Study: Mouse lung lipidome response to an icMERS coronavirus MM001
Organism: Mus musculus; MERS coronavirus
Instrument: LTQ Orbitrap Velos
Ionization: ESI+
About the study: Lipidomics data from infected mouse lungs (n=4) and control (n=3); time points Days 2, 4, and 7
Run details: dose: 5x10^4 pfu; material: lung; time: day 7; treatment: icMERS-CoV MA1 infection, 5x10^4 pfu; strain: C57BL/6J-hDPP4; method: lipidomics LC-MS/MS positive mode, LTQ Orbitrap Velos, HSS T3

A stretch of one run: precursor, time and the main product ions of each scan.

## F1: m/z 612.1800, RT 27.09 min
[133.0862,9] | [147.0656,7] | [149.0448,78] | [150.0435,8] | [151.0412,17] | [167.0551,16] | [221.0840,69] | [222.0842,18] | [223.0800,24] | [225.0422,11] | [239.0944,28] | [240.0965,8] | [241.0899,7] | [267.0003,16] | [268.9955,7] | [281.0513,27] | [282.0524,13] | [283.0480,18] | [284.2669,6] | [285.0095,100] | [286.0087,36] | [287.0065,73] | [299.0622,36] | [300.0621,14] | [301.0591,33] | [344.9774,7] | [345.9755,6] | [346.9727,13] | [355.0697,44] | [356.0712,29] | [357.0675,76] | [400.9829,10] | [401.9812,12] | [402.9820,28] | [418.9932,5] | [420.9905,16]

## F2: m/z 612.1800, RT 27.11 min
[221.0400,5] | [222.2519,2] | [223.0537,3] | [267.1149,1] | [281.0439,6] | [283.0697,5] | [284.2876,1] | [313.3743,2] | [340.2655,2] | [355.0910,52] | [356.1588,30] | [357.1119,100] | [358.2897,2] | [371.2244,5] | [372.1655,4] | [373.1256,5] | [417.1826,4] | [423.3962,1] | [514.3732,1] | [527.1436,3] | [535.4216,1] | [549.4135,2] | [551.3550,2] | [552.8842,3] | [553.7311,2] | [554.4459,4] | [555.3289,1] | [566.5848,2] | [576.7054,1] | [579.2100,13] | [580.2755,2] | [593.4956,4] | [594.1523,2] | [595.3962,81] | [603.8083,2] | [605.5047,2]

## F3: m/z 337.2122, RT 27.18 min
[121.1149,3] | [147.1243,2] | [151.0796,3] | [175.1737,2] | [179.1816,2] | [187.1981,3] | [195.1030,2] | [205.1880,3] | [211.0495,4] | [217.2088,5] | [219.1321,3] | [223.1308,3] | [235.2662,3] | [237.2182,2] | [238.2532,3] | [239.2766,2] | [245.2445,7] | [249.2834,3] | [259.0978,4] | [264.1046,2] | [264.9718,2] | [266.2718,2] | [273.2557,4] | [276.2331,2] | [277.2025,37] | [278.3461,7] | [279.2791,7] | [280.2712,2] | [293.1808,2] | [295.3076,5] | [301.3282,8] | [302.2941,3] | [309.3443,6] | [319.2750,100] | [320.3027,12] | [321.2129,3]

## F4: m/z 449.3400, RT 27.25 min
[85.0546,2] | [154.1623,2] | [194.1060,2] | [277.2382,4] | [290.1574,7] | [291.3037,6] | [300.2531,2] | [309.2441,3] | [311.3469,5] | [315.0977,2] | [317.2288,4] | [319.2220,3] | [321.3388,10] | [323.3181,2] | [325.2674,4] | [349.1544,3] | [357.1762,4] | [362.3662,3] | [364.7638,3] | [369.1209,3] | [373.2737,6] | [379.3296,4] | [389.2553,21] | [390.2014,5] | [391.2901,8] | [393.4126,4] | [404.3254,2] | [405.4312,7] | [408.3444,9] | [413.4249,5] | [421.5154,5] | [431.3883,100] | [432.3371,41] | [433.2526,9] | [434.1053,2] | [440.4544,6]

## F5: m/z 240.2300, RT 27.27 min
[73.0743,2] | [111.0378,4] | [124.0687,1] | [126.1168,10] | [130.1465,4] | [134.0938,5] | [135.0851,4] | [136.1424,14] | [136.9565,4] | [142.1471,4] | [153.2027,11] | [154.0485,6] | [156.0670,3] | [159.1709,2] | [165.2147,2] | [167.1755,14] | [169.1992,9] | [169.9268,6] | [177.0763,12] | [179.2316,3] | [180.2320,100] | [181.1653,48] | [195.1846,25] | [195.9793,9] | [199.1061,8] | [200.1442,3] | [204.2470,7] | [205.2514,8] | [207.2419,23] | [223.2443,71]

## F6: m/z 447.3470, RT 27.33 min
[83.1040,2] | [99.1180,16] | [123.1589,2] | [141.1256,96] | [141.8779,2] | [149.0348,8] | [155.0904,3] | [167.0831,2] | [213.2507,2] | [246.1923,2] | [283.2603,2] | [289.1951,100] | [291.3325,2] | [293.3163,2] | [307.2183,44] | [331.1259,4] | [335.1911,3] | [343.1343,2] | [350.3047,3] | [359.3953,4] | [361.3958,2] | [362.0449,2] | [363.1556,2] | [373.1254,5] | [387.2307,18] | [388.0257,6] | [389.2557,8] | [403.7416,2] | [405.2802,2] | [406.4870,1] | [412.2133,6] | [417.3362,3] | [429.3795,47] | [430.2326,25] | [431.2189,33] | [438.8710,10]

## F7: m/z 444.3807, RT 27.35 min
[107.0404,5] | [209.0463,5] | [221.1031,8] | [222.1171,6] | [231.1437,6] | [310.1758,10] | [311.3228,36] | [325.3986,5] | [333.1754,5] | [341.1855,5] | [344.3240,5] | [357.2061,5] | [358.0172,4] | [359.2127,5] | [360.1472,6] | [362.6566,5] | [367.1862,5] | [371.3354,5] | [381.2715,13] | [382.4429,6] | [384.3043,25] | [385.2270,19] | [386.4613,15] | [387.3677,14] | [388.3349,4] | [399.3219,22] | [401.2069,8] | [402.3954,5] | [403.2836,40] | [409.3268,7] | [422.2151,7] | [426.3940,46] | [427.2724,100] | [429.1703,40] | [436.1870,9] | [436.8921,6]

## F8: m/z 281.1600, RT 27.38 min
[81.1068,1] | [123.1617,2] | [137.1328,2] | [139.1837,1] | [149.1158,9] | [150.0461,9] | [151.0425,12] | [155.1236,2] | [157.0865,1] | [179.1600,3] | [181.1505,1] | [182.1398,1] | [183.2040,2] | [193.1476,4] | [201.1867,1] | [205.1038,17] | [206.1036,35] | [207.0905,100] | [208.1436,1] | [217.2260,2] | [219.2114,1] | [221.1799,9] | [222.1566,3] | [223.2108,5] | [225.1617,2] | [235.1765,3] | [236.0719,1] | [237.1208,2] | [239.2356,3] | [241.1447,1] | [245.3036,7] | [249.2870,1] | [253.2603,4] | [263.2184,53] | [264.2597,5]

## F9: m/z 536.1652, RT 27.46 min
[147.0659,4] | [149.0449,59] | [167.0555,14] | [193.0497,3] | [221.0840,12] | [223.0635,12] | [225.0426,4] | [239.0946,6] | [281.0512,78] | [283.0297,2] | [297.0807,1] | [299.0619,100] | [302.9067,1] | [320.9204,1] | [326.9659,7] | [341.0181,11] | [344.9763,22] | [355.0696,3] | [359.0282,16] | [415.0370,50] | [417.8580,6] | [451.8615,1] | [476.8702,6] | [477.8706,2] | [503.1079,3]

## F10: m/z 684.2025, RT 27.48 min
[97.9420,1] | [133.0862,2] | [147.0661,3] | [149.0449,32] | [167.0558,5] | [169.0183,1] | [207.0315,2] | [216.1823,1] | [221.0841,40] | [223.0632,6] | [225.0427,35] | [239.0947,17] | [260.9336,1] | [266.9999,3] | [276.1526,1] | [281.0512,12] | [284.0260,2] | [285.0099,20] | [295.1027,4] | [297.1506,1] | [299.0616,15] | [341.0180,65] | [355.0699,66] | [359.0285,100] | [400.9850,13] | [415.0384,5] | [418.9954,8] | [429.0889,37] | [454.1440,1] | [475.0037,5] | [484.8607,1] | [489.0565,2] | [569.4047,3] | [606.8042,2]

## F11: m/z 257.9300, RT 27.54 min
[114.0997,2] | [130.9530,1] | [139.0738,2] | [156.1505,5] | [166.1624,2] | [177.1723,1] | [181.1263,1] | [182.1842,2] | [196.2086,2] | [197.1776,4] | [198.0605,12] | [200.2020,1] | [201.2330,3] | [202.0567,4] | [204.1451,1] | [211.2069,3] | [213.0242,8] | [214.0157,2] | [215.2076,2] | [216.1647,8] | [217.0150,6] | [222.0200,3] | [228.2129,3] | [229.1676,2] | [230.2783,4] | [240.1960,56] | [241.1510,100] | [241.9714,2]

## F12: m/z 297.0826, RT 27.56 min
[83.1098,2] | [100.1119,2] | [125.1066,4] | [133.1175,1] | [137.0568,2] | [142.1810,2] | [151.1700,3] | [159.1887,3] | [165.1657,2] | [170.9988,1] | [175.1640,2] | [179.1998,3] | [184.1300,2] | [193.2128,3] | [199.1792,2] | [201.1105,3] | [208.2658,2] | [209.1067,4] | [212.1969,1] | [223.2209,2] | [225.2819,2] | [227.1861,3] | [228.1895,2] | [237.2364,8] | [239.2366,4] | [243.2842,3] | [245.1154,3] | [247.2413,3] | [251.2964,6] | [253.2123,5] | [255.2833,13] | [265.2725,6] | [269.1843,2] | [279.2230,100] | [280.2820,8] | [281.1414,19]

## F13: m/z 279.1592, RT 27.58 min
[149.0907,18] | [203.5116,1] | [205.0496,100] | [205.6735,12]

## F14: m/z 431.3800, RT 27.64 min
[98.9842,100] | [111.9842,1] | [128.8395,1] | [140.1682,1] | [149.0447,3] | [166.8825,1] | [208.9528,15] | [210.9491,9] | [311.2928,5] | [312.2971,19] | [328.8351,2] | [343.0147,7] | [361.0247,10] | [395.0597,2] | [413.0765,24]

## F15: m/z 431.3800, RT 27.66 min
[121.1509,2] | [131.0962,5] | [149.0894,4] | [163.1631,6] | [173.0916,13] | [175.1436,4] | [181.1758,10] | [191.0967,4] | [193.2051,8] | [198.2036,7] | [208.2614,3] | [209.0984,14] | [211.1220,10] | [227.1742,10] | [228.1992,50] | [229.1782,2] | [243.2458,4] | [244.1729,100] | [272.2177,6] | [273.2993,3] | [283.1689,3] | [289.0467,2] | [312.3874,11] | [317.3234,3] | [318.9355,20] | [320.9514,37] | [322.0495,3] | [340.3654,7] | [343.0289,10] | [371.1552,6] | [373.1344,2] | [385.8894,3] | [413.2475,24] | [414.2380,7] | [415.1144,2] | [422.8952,6]

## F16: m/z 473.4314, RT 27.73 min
[173.1606,5] | [195.1799,7] | [211.0497,5] | [227.2023,7] | [253.2484,6] | [267.1087,6] | [290.9135,5] | [311.3501,6] | [313.1955,5] | [325.3451,7] | [328.2149,6] | [329.2509,6] | [341.0266,9] | [357.2877,6] | [359.0641,5] | [361.1671,6] | [375.3005,6] | [377.2018,5] | [384.0862,5] | [387.3880,5] | [389.3768,9] | [399.2703,8] | [411.3337,10] | [413.2010,17] | [414.3008,11] | [415.2815,23] | [417.3315,81] | [429.4438,15] | [430.0623,7] | [436.3985,5] | [437.4979,15] | [446.6978,5] | [455.3869,100] | [456.3936,46] | [457.2886,31] | [464.8702,6]

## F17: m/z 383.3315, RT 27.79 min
[107.0876,3] | [123.1353,5] | [149.1512,5] | [151.1611,3] | [157.0634,3] | [161.1034,5] | [171.1374,4] | [175.2193,5] | [193.1990,5] | [199.1077,4] | [201.2129,4] | [213.1971,4] | [223.1612,6] | [243.2357,3] | [247.2822,50] | [248.2258,6] | [252.2335,3] | [253.3185,6] | [263.2172,4] | [265.1331,3] | [269.3175,4] | [281.3029,5] | [285.2653,5] | [287.3522,3] | [295.2609,9] | [301.2861,8] | [305.2827,6] | [309.2436,7] | [321.2241,3] | [323.3994,18] | [324.3304,10] | [327.1518,9] | [338.7890,12] | [347.3231,6] | [365.4021,100] | [366.4102,20]

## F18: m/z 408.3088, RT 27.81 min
[169.2007,4] | [193.1416,5] | [220.2113,34] | [221.2247,74] | [222.2439,19] | [223.1612,6] | [234.1501,4] | [249.0977,35] | [250.2175,72] | [251.1334,5] | [255.2849,4] | [266.2067,45] | [272.8867,4] | [292.1993,7] | [294.2188,25] | [295.0992,4] | [306.9156,6] | [324.1933,5] | [330.2847,6] | [334.2678,14] | [344.3018,4] | [348.2794,16] | [349.2575,20] | [352.2941,4] | [362.3031,81] | [363.3741,87] | [364.3520,7] | [366.0229,8] | [367.1265,4] | [372.2893,8] | [373.3331,9] | [380.3792,6] | [381.8406,4] | [390.3553,100] | [391.3539,53] | [406.3071,5]

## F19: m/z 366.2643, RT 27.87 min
[111.0246,3] | [131.0430,3] | [162.1685,5] | [173.0060,3] | [176.1204,2] | [179.2163,3] | [212.2278,4] | [222.2640,4] | [234.9776,5] | [236.2538,5] | [261.3011,2] | [270.1377,4] | [275.2951,6] | [279.1398,14] | [282.3250,5] | [290.3221,3] | [291.2418,3] | [292.3107,8] | [295.3061,4] | [296.2812,3] | [304.3808,7] | [305.9251,24] | [307.0255,13] | [308.0899,12] | [309.2381,16] | [310.1907,6] | [320.3025,5] | [324.2265,4] | [325.1490,3] | [334.3940,3] | [335.1374,3] | [340.0532,5] | [348.2868,100]

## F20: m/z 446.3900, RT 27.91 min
[174.9450,8] | [205.1718,4] | [226.1981,14] | [241.2446,4] | [267.1560,4] | [283.2252,4] | [286.2706,4] | [308.2311,12] | [311.2234,5] | [313.3621,5] | [315.1044,7] | [341.2937,6] | [342.2738,6] | [349.2202,6] | [361.3750,6] | [365.2316,8] | [369.1759,3] | [383.2490,18] | [384.2003,4] | [386.0607,26] | [387.0571,4] | [388.3757,15] | [389.3143,6] | [401.3183,16] | [402.1006,8] | [403.3250,9] | [405.2591,11] | [410.4785,8] | [411.4325,20] | [412.1845,7] | [416.8274,4] | [428.4308,75] | [429.2858,93] | [430.1432,100] | [431.2440,14] | [437.8940,22]

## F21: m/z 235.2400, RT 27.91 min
[118.1226,100] | [128.9536,3] | [132.1382,5] | [179.1068,1] | [217.1948,2]

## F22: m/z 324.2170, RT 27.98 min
[110.1501,4] | [154.1807,1] | [161.0984,2] | [163.1458,1] | [180.1424,1] | [181.1575,2] | [189.1110,2] | [201.2368,2] | [208.2486,2] | [209.1727,1] | [213.0277,1] | [222.2052,1] | [224.0827,2] | [225.1759,3] | [227.2702,2] | [234.9434,1] | [236.1971,2] | [240.2274,2] | [247.2074,3] | [250.2887,3] | [262.2971,2] | [263.2418,2] | [264.2405,8] | [266.1600,2] | [274.3062,1] | [277.3256,2] | [278.2616,8] | [279.1713,100] | [280.0454,3] | [282.2073,4] | [288.2659,3] | [289.2206,2] | [297.1789,2] | [306.2158,41] | [307.3365,11] | [315.2647,2]

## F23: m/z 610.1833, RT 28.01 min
[147.0659,1] | [149.0447,21] | [167.0554,5] | [221.0840,33] | [225.0421,3] | [239.0946,17] | [266.9984,5] | [268.9782,2] | [281.0510,15] | [285.0096,39] | [299.0616,20] | [326.9667,1] | [339.0378,1] | [341.0196,1] | [344.9764,6] | [355.0697,100] | [359.0273,2] | [373.0793,2] | [400.9843,15] | [415.0363,12] | [418.9942,9] | [489.0515,1]

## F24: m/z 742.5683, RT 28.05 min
[311.3519,48] | [312.1985,1] | [355.4255,1] | [637.7448,1] | [657.6304,2] | [681.7411,1] | [707.6742,1] | [724.8636,11] | [725.6837,100] | [726.2852,4]

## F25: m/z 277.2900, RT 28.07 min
[132.1668,36] | [132.9081,1] | [146.1537,100] | [146.9945,4] | [203.1965,5] | [217.2009,2] | [221.1423,5] | [235.2653,4] | [249.2268,2] | [250.3007,1] | [259.2691,11] | [260.2149,3]

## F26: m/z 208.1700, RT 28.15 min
[109.0928,3] | [110.1025,4] | [113.0734,6] | [131.1418,5] | [135.0547,2] | [148.1035,22] | [149.1050,20] | [152.1588,38] | [162.1266,6] | [163.2114,6] | [166.0905,100] | [167.1666,5] | [167.9452,6] | [181.0211,9] | [182.1244,10] | [191.1881,95] | [192.0349,8] | [193.0006,9]

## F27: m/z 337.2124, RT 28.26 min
[111.1061,3] | [121.0452,3] | [137.0944,6] | [167.0944,4] | [177.1202,4] | [178.1946,3] | [192.8083,2] | [211.2518,6] | [217.2503,3] | [220.2365,4] | [222.2716,4] | [224.8983,2] | [227.2630,4] | [239.2981,7] | [249.2573,8] | [251.2761,5] | [273.3328,2] | [277.1635,55] | [278.1926,7] | [279.2411,12] | [280.3065,3] | [281.2291,7] | [291.3144,4] | [292.3567,5] | [293.1347,4] | [295.2733,23] | [296.1990,6] | [301.3380,10] | [308.1082,2] | [309.2723,4] | [310.9909,2] | [318.0656,3] | [319.3613,100] | [320.3040,17] | [321.0112,5]

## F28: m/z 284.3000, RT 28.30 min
[110.1393,2] | [121.1055,3] | [125.1283,2] | [143.1534,5] | [151.0327,2] | [155.1447,5] | [172.1957,2] | [173.0827,3] | [177.1723,7] | [213.9995,4] | [223.0695,7] | [224.2389,31] | [225.0727,10] | [226.1712,20] | [227.1968,9] | [229.2769,2] | [238.2260,9] | [239.2912,24] | [240.2417,11] | [243.2596,8] | [249.3026,13] | [252.0877,6] | [266.2882,100] | [268.3230,15]

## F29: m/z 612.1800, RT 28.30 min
[133.0862,4] | [149.0447,27] | [151.0409,4] | [167.0547,4] | [221.0839,35] | [222.0844,10] | [223.0806,16] | [225.0429,4] | [239.0939,12] | [240.0960,3] | [241.0912,4] | [266.9995,4] | [268.9960,3] | [270.9766,2] | [281.0509,17] | [282.0508,7] | [283.0474,11] | [285.0093,25] | [286.0099,9] | [287.0066,20] | [299.0620,20] | [300.0615,7] | [301.0590,15] | [344.9784,3] | [346.9792,2] | [355.0697,63] | [356.0704,37] | [357.0674,100] | [401.9850,5] | [402.9818,14] | [416.0350,3] | [417.0345,11] | [419.9945,4] | [420.9956,8] | [473.2213,2] | [491.0493,3]

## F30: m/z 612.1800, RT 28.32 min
[221.1789,3] | [222.2258,1] | [223.2033,4] | [269.2307,2] | [281.1577,2] | [282.1660,4] | [283.2273,4] | [284.3009,1] | [313.1881,1] | [341.2029,1] | [342.0156,1] | [353.2032,1] | [355.1058,49] | [356.1335,35] | [357.1177,100] | [371.1353,2] | [372.2329,2] | [373.1644,3] | [417.2147,1] | [471.3637,1] | [494.2781,1] | [527.0675,3] | [530.6645,1] | [552.5349,3] | [553.6335,3] | [554.7493,6] | [567.7830,2] | [568.9069,3] | [579.2780,7] | [580.2484,1] | [593.5794,2] | [594.5613,10] | [595.5705,26]

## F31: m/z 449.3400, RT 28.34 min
[131.1450,3] | [139.1107,3] | [235.1715,5] | [247.2820,3] | [276.2023,3] | [277.2566,5] | [290.2817,6] | [295.2805,8] | [303.3076,3] | [313.1779,3] | [317.3279,3] | [318.6613,6] | [329.3314,10] | [335.3894,4] | [337.0943,3] | [345.4214,6] | [347.2946,4] | [359.2837,4] | [364.0906,4] | [365.0595,8] | [373.3818,3] | [376.2323,3] | [385.6803,3] | [389.3685,44] | [390.4598,9] | [391.4233,17] | [392.1320,8] | [405.7809,10] | [407.3411,6] | [408.3436,12] | [412.2864,7] | [413.4800,11] | [431.4209,100] | [432.3618,42] | [433.2986,12] | [440.6805,4]

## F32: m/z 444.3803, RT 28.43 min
[123.1463,5] | [180.2186,8] | [261.2795,5] | [283.1313,6] | [290.1571,6] | [312.2607,5] | [314.0581,6] | [325.3768,14] | [326.2409,9] | [328.9099,6] | [341.2863,11] | [354.7376,10] | [356.3683,6] | [357.2530,8] | [359.1732,7] | [364.7721,6] | [367.4213,9] | [370.2628,9] | [381.1578,12] | [384.2895,27] | [385.2328,25] | [386.2221,14] | [387.3853,16] | [391.1997,5] | [399.2692,19] | [400.4903,9] | [402.3564,8] | [404.4156,10] | [408.3385,8] | [409.3094,13] | [417.3583,6] | [419.0395,6] | [426.2473,100] | [427.3226,76] | [429.0626,84] | [433.7069,8]

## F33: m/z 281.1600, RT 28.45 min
[123.1225,4] | [139.1368,2] | [149.0675,13] | [149.9981,8] | [150.9954,13] | [153.1935,2] | [155.0003,2] | [157.0685,1] | [165.1633,3] | [169.1978,3] | [175.1845,1] | [179.1651,3] | [181.2235,3] | [182.1227,2] | [193.1196,5] | [197.2486,1] | [199.2078,2] | [203.2057,2] | [205.1821,23] | [206.1800,66] | [207.1543,100] | [208.2335,3] | [209.1632,3] | [218.9223,3] | [220.1890,2] | [221.2709,11] | [222.1133,2] | [223.2063,3] | [237.2457,3] | [239.2355,7] | [240.2779,2] | [245.2166,11] | [253.2419,2] | [263.2789,57] | [264.1997,7] | [265.1988,3]

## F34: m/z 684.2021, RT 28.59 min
[108.0407,1] | [132.9493,1] | [147.0656,3] | [149.0448,34] | [167.0550,7] | [176.9883,2] | [207.0321,3] | [221.0840,41] | [223.0632,7] | [225.0424,35] | [227.0207,2] | [239.0943,18] | [266.9984,4] | [281.0504,13] | [285.0096,19] | [299.0612,17] | [308.1484,1] | [324.9851,2] | [341.0177,67] | [342.9948,2] | [355.0694,55] | [359.0278,100] | [393.2788,1] | [400.9837,14] | [415.0418,2] | [418.9939,8] | [429.0879,26] | [463.2006,1] | [475.0029,6] | [500.0242,1]

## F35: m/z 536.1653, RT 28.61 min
[109.1004,1] | [147.0653,4] | [149.0446,75] | [167.0552,19] | [193.0492,5] | [207.0299,1] | [221.0838,14] | [223.0632,10] | [225.0426,9] | [239.0942,7] | [267.2686,1] | [281.0508,83] | [283.0296,2] | [299.0614,100] | [326.9652,9] | [341.0176,9] | [344.9760,36] | [355.0698,4] | [359.0281,13] | [415.0366,21] | [417.8564,5]

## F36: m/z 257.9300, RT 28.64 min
[90.0549,17] | [98.9752,4] | [113.0599,5] | [119.9942,3] | [131.9577,4] | [173.7888,3] | [176.0482,3] | [257.9326,100]

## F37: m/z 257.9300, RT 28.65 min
[60.0887,1] | [72.0891,3] | [111.1143,2] | [118.1031,1] | [123.1447,2] | [125.0403,1] | [135.1163,2] | [141.8822,1] | [149.1342,2] | [156.2015,2] | [157.1924,3] | [176.9756,2] | [195.0119,2] | [198.2181,8] | [199.1571,2] | [200.0931,2] | [201.0884,1] | [212.1727,2] | [213.2413,3] | [214.2700,8] | [215.2125,1] | [217.0794,4] | [228.2060,2] | [228.8111,4] | [230.0305,5] | [240.2333,41] | [241.1454,100] | [242.0350,2]

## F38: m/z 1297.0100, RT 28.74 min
[512.5543,23] | [604.0110,9] | [676.5946,10] | [700.1299,58] | [760.2314,7] | [780.6573,56] | [788.9053,28] | [855.6610,43] | [876.2687,17] | [941.4955,6] | [1015.0814,9] | [1040.7025,11] | [1042.2688,24] | [1050.9069,42] | [1051.8153,28] | [1164.8313,48] | [1167.8625,40] | [1191.4736,41] | [1219.4070,17] | [1224.1056,12] | [1262.6675,28] | [1275.0872,100] | [1276.8539,60] | [1280.8417,40]

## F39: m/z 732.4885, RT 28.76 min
[101.0597,37] | [111.0441,10] | [115.0753,21] | [124.9997,2] | [129.0545,4] | [133.0858,2] | [169.0852,5] | [183.1011,8] | [184.0731,83] | [187.0961,11] | [193.1924,1] | [227.1287,1] | [241.1427,12] | [269.2473,100] | [283.2640,2] | [301.1642,29] | [351.1879,1] | [455.3366,9] | [469.3509,7] | [487.2557,2]

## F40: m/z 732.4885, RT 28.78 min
[184.0195,26] | [269.2094,100] | [301.1444,49] | [313.2742,3] | [373.2076,3] | [429.3246,3] | [455.4398,28] | [469.4988,66] | [478.7738,3] | [487.3424,66] | [547.3009,8] | [570.3324,3] | [575.3510,3] | [597.6601,3] | [601.5037,3] | [634.0398,3] | [634.8580,4] | [647.2683,6] | [655.5352,84] | [656.6545,3] | [658.5415,3] | [672.4276,4] | [673.3624,6] | [674.4813,3] | [687.7852,9] | [689.1758,6] | [694.0179,2] | [696.3829,3] | [697.4210,4] | [701.5505,3] | [712.7466,3] | [714.3903,14] | [715.0272,9] | [715.6349,36] | [722.9843,3] | [723.9075,4]
